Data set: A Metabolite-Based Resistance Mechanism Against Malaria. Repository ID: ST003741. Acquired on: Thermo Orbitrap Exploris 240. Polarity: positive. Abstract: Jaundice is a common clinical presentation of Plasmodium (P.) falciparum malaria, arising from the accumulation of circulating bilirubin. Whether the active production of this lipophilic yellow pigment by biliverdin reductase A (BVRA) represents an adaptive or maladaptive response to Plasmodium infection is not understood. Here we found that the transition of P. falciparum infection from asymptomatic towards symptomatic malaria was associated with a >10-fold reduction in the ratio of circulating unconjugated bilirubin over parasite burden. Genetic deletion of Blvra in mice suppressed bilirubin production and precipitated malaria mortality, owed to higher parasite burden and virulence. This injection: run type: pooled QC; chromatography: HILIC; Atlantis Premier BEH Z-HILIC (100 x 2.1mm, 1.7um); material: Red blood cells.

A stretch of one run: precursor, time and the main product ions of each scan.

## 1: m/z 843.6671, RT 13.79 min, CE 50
442.0329=76|446.2024=96|462.8880=72|506.7950=86|538.6328=90|546.7072=83|579.0233=71|602.0777=100|632.6522=85|645.8705=91
666.6851=98|680.7326=78|685.3409=80|696.3976=87

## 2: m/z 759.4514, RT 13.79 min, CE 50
873.5376=62|2857.2922=100|5192.1455=88

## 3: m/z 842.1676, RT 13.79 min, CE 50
776.4560=100

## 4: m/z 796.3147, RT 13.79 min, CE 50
84.0807=54|86.0966=32|110.0714=100|120.0805=29|129.1025=46

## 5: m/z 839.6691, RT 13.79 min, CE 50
98.0519=100|298.7220=83|381.7793=89|770.2645=92

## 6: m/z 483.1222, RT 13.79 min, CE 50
65.0132=89|66.9933=83|105.8567=92|150.0483=86|365.3288=100

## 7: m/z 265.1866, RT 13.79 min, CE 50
98.0033=83|161.1865=92|191.0662=100|246.0785=99

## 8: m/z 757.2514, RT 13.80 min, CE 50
411.1671=86|422.9827=77|467.1854=92|506.6738=95|531.5366=98|543.4614=91|545.9127=81|590.8364=94|612.0921=100|612.2140=91
651.7363=89|732.5071=89|742.0880=95

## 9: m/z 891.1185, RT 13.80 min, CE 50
420.9238=38|429.3396=39|654.3599=65|767.4415=100|773.4069=49

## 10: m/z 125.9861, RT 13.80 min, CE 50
55.3588=39|84.9596=54|108.0448=100

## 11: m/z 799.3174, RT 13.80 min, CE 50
955.1041=78|1823.6742=74|3433.3184=100|4705.2759=87

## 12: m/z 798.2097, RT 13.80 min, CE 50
84.0806=75|110.0715=100|129.1022=53|206.2071=31|666.4404=33|792.1083=34

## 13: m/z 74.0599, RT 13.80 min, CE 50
46.0651=100|74.0604=6

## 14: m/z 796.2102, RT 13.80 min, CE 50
452.4994=100|791.0426=92

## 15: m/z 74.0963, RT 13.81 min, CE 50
46.0651=11|74.0964=100

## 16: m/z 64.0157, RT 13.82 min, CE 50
43.1118=100

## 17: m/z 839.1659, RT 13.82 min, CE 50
96.4806=74|104.3846=83|200.5270=85|209.2463=100|264.5448=93|421.4018=84|669.7219=89

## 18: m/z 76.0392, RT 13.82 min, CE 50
41.1279=89|53.4775=81|64.6057=100

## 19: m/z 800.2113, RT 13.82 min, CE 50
84.0810=86|109.0750=32|110.0717=100|120.0814=53|510.9973=41

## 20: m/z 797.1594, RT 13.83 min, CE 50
548.3265=61|553.3160=86|578.9710=66|654.3557=100|670.8649=63|685.3808=64|767.4415=94|769.4789=73|781.4138=60

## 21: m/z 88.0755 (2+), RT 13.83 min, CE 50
41.5720=8|43.0179=35|47.8087=8|56.3545=9|61.5563=8|70.0650=56|71.0494=12|83.9725=9|85.6819=9|88.0757=100
91.3936=8|111.4666=8|123.6179=8

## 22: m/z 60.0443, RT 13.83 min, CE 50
40.1261=1|42.0338=2|43.0178=38|60.0444=100

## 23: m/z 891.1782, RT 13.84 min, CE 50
524.2500=43|553.3123=69|654.3588=100|655.3724=51|767.4444=90|768.4457=63|772.4224=48|820.4821=54|866.5178=42

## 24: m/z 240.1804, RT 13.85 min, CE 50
106.9080=100|126.5567=89|130.5917=92|145.3801=89|151.5622=89|221.3292=95|232.2721=85

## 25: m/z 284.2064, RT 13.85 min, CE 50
63.2601=97|96.7574=97|104.4461=100|136.0056=93

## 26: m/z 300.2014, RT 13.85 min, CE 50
50.6678=61|56.0737=71|89.0604=100|143.3236=59|160.5948=67|204.3848=68

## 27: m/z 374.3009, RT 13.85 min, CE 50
57.4774=96|61.4660=81|68.6954=86|69.4412=94|101.9125=100|120.2631=90|228.4107=94

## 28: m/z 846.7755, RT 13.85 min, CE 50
93.0449=16|110.0709=100|120.0811=29|129.1024=46

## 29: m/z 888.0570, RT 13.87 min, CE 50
110.0709=100|162.7928=62|203.2186=68|228.4203=83|331.3731=70

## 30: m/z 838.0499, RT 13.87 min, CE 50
102.8954=82|201.0155=78|352.8900=88|638.1410=100

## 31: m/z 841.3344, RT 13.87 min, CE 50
405.2350=28|441.1883=23|467.1889=27|553.3080=59|555.2787=21|612.3862=28|613.3721=25|654.3594=100|655.3539=32|767.4449=97
772.4228=39|822.3716=27

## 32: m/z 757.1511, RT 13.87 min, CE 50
757.1107=100|957.5302=86|2223.6572=100

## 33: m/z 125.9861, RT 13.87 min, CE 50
63.9565=40|84.9597=47|108.0444=100

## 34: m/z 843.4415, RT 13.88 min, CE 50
1227.1437=87|1648.8782=75|3328.1599=100

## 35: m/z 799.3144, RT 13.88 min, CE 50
620.7227=98|659.3705=100

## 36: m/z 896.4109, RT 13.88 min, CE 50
912.1247=100|1135.2400=94

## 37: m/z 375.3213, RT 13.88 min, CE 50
51.1024=100|63.8664=91|102.8054=90|138.2591=85|274.5179=97

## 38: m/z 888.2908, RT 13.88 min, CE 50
110.0714=100|224.0752=49|427.9961=46|557.6917=50

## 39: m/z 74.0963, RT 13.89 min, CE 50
46.0651=11|74.0964=100

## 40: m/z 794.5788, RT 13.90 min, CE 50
91.9046=64|110.0714=100|115.0760=73|204.1199=64|246.7496=61|362.7994=68|654.1672=71|688.7952=66

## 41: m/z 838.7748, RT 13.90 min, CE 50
96.4421=100|228.4324=93|265.5620=89|367.5669=94|617.6888=94

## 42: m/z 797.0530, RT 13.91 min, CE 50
467.1857=46|553.3096=66|620.8471=63|623.3282=62|654.3591=100|756.1660=56|768.4372=64|786.4370=66|797.0599=69

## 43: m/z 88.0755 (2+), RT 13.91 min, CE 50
43.0179=25|43.0545=8|52.0485=8|52.1133=8|70.0651=57|78.9399=8|88.0756=100|115.2352=7

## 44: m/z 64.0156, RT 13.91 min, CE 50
56.9873=100

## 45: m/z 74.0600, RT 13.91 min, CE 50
46.0651=100|74.0602=4

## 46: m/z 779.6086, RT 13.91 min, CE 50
82.8790=41|84.0811=100|86.0966=60|429.2743=39|755.5359=48

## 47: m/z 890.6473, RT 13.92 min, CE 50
441.1877=24|443.2440=28|553.3104=53|637.3351=34|654.3590=96|655.3629=30|767.4480=100|772.4281=38|772.9193=43|791.4138=34
807.4148=31|813.4229=46|851.7704=29|866.5129=41

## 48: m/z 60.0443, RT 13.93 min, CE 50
40.1071=1|42.0338=2|43.0178=35|60.0443=100

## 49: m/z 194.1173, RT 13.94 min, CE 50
58.0651=40|107.0493=21|135.0443=100|194.1172=54

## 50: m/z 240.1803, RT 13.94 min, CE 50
56.0572=97|56.9492=88|76.8775=82|77.9181=80|87.9349=87|102.8804=87|147.9438=81|167.0196=83|181.9678=81|211.1212=91
213.1996=100|216.2477=95|227.1281=88|234.0488=88

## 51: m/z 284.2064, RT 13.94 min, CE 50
91.0791=62|109.0856=66|147.9526=71|228.4269=100

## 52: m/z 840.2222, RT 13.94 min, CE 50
110.0714=100|120.0812=30|129.1030=18|182.9531=14|284.1332=14|312.1493=17|564.7255=14|815.7307=16

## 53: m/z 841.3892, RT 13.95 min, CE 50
420.1962=39|553.3092=47|592.1935=40|654.3586=100|767.4371=95|768.4382=44|772.9307=46|839.0039=45

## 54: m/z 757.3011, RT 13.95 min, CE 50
619.3300=70|704.8624=100

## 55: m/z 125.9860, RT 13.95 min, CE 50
46.1393=25|84.9599=41|108.0446=100|111.4178=32

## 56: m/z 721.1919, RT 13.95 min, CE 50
477.9981=86|539.7832=75|546.3618=100

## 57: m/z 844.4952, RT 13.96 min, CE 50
742.6075=100|790.9936=87

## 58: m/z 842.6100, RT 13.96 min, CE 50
110.0712=100|120.0810=37|129.1025=34|540.0223=8

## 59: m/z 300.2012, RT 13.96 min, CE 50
52.5757=80|59.9252=100|66.5038=83|111.8465=80|131.5126=79|175.9911=86|228.4363=95

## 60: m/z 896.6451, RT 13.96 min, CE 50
1010.2583=100|1287.9543=97|2099.5896=100

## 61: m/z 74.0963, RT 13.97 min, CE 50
46.0651=11|74.0964=100

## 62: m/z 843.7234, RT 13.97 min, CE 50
922.6389=100|2026.5029=89

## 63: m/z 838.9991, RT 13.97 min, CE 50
110.0712=100|284.7891=60|342.4124=70|733.2308=72

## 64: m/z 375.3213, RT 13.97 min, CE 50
52.7337=100|78.6908=93|152.9838=81

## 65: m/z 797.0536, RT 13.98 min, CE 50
467.1827=53|524.2485=68|561.7324=51|654.3666=69|767.4470=98|779.4340=58|797.0519=100

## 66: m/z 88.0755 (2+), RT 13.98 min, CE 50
43.0179=23|51.2296=9|52.0504=9|56.5631=8|70.0651=52|74.7980=9|88.0758=100|97.5145=9

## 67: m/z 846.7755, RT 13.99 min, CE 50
400.7620=88|404.2793=84|413.7919=88|438.8741=92|500.8511=82|531.5142=90|557.7914=92|574.3016=88|607.0981=78|619.1137=100
690.8468=93|774.4791=87|776.4214=87|823.5728=99

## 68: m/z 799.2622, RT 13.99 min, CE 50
422.5193=85|739.7887=100

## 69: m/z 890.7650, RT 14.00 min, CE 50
441.1918=32|443.8687=33|467.1820=33|497.2092=33|546.2721=27|553.3097=43|654.3568=69|728.9009=28|761.3953=36|763.4131=41
767.4448=100|768.4345=46|773.4310=31|808.4261=46

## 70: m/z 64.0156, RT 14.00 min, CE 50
58.6616=100

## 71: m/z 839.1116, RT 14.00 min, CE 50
96.0027=72|110.0716=100|190.1251=66|316.9277=72|585.9640=68|600.3723=81

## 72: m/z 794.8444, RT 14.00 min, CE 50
98.2869=80|104.8420=78|135.1944=83|212.2344=86|358.5931=100

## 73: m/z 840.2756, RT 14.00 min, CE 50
108.9833=18|110.0713=100|120.0812=36|129.1030=26|179.8128=16|462.2693=18

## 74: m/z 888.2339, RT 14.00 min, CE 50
172.0263=100|176.1199=91|272.0470=95|309.3007=93|446.2101=99

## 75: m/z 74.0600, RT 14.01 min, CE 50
46.0651=100|74.0601=7

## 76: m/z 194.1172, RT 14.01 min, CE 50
58.0652=35|107.0493=16|111.9427=10|135.0440=100|194.1176=75

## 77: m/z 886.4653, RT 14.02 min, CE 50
110.0712=100|111.0759=37|120.0814=62|165.8133=36|278.9099=37|414.8487=42|716.3097=36

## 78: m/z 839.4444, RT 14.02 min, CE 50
88.7025=81|91.9458=69|110.0716=100|115.3994=79|137.2058=83|237.2404=71

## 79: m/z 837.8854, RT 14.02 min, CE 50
122.1218=90|351.3158=100|396.8196=91|439.3653=94

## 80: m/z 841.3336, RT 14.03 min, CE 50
467.1901=56|538.2276=27|553.3099=43|621.3478=31|654.3585=77|737.4233=25|749.4447=42|767.4426=100|768.4494=39|772.4283=52
783.4369=32|798.4171=26|808.4254=30

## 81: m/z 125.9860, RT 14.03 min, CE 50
78.0331=45|84.9603=59|87.4703=39|108.0442=100

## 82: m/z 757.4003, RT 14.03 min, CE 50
463.5626=93|637.3442=100

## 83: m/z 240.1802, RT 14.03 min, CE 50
88.6116=100|100.1793=85|141.6355=92|157.0627=88|164.1480=85|165.3129=97

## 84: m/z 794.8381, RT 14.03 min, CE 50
633.5760=98|638.4053=100

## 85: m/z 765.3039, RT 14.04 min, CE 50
84.0807=87|95.5235=64|100.5724=77|104.5024=66|188.1595=71|228.4215=100|725.5522=74

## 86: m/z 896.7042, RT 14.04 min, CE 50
892.0223=100

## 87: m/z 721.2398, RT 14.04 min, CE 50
506.3383=100

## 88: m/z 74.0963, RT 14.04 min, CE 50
46.0651=11|74.0964=100

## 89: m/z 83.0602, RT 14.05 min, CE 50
42.0338=100|83.0602=24

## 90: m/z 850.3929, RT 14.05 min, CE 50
110.0713=100|129.1032=18|245.9344=15|595.9448=15

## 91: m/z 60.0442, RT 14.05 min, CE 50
42.0338=2|43.0178=35|54.9859=1|57.0731=1|60.0443=100
